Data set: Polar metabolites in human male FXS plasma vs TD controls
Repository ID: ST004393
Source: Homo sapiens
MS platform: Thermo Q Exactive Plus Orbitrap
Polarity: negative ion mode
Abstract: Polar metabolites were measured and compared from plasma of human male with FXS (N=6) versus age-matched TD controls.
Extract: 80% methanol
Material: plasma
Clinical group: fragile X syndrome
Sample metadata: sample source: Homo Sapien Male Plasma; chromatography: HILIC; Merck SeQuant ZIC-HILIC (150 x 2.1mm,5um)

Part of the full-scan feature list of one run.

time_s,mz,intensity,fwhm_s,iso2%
170,189.985,3.0e5,10,-
172,201.089,1.2e5,22,-
172,172.051,9.0e4,20,-
172,170.046,8.1e4,20,-
173,212.057,7.9e4,17,-
175,113.034,2.9e5,37,-
175,98.948,1.8e5,7,-
175,140.071,7.8e4,10,-
175,94.976,7.4e4,39,-
175,178.072,6.9e4,9,-
175,121.059,6.6e4,7,-
176,148.039,9.1e4,37,-
176,165.055,8.1e4,7,-
176,106.048,7.4e4,16,-
176,93.044,6.9e4,9,-
178,146.024,1.5e5,222,-
178,209.045,1.2e5,29,-
178,162.019,9.5e4,12,-
178,172.070,9.4e4,14,-
178,211.061,8.4e4,20,-
178,188.002,8.1e4,6,-
178,139.003,8.1e4,19,-
178,94.982,6.7e4,7,-
178,206.046,6.5e4,6,-
179,149.060,1.7e5,19,-
179,238.969,1.6e5,8,-
179,138.019,1.3e5,208,-
179,100.998,1.1e5,7,-
179,94.040,1.1e5,19,-
179,137.046,1.1e5,12,-
179,106.036,7.8e4,9,-
179,154.086,7.6e4,30,-
179,167.045,6.5e4,7,-
181,134.060,4.1e5,22,-
181,429.994,8.1e4,22,-
181,170.081,7.6e4,17,-
182,352.016,2.8e5,23,-
182,298.157,9.0e4,159,-
182,103.998,8.0e4,6,-
183,263.104,7.2e5,32,-
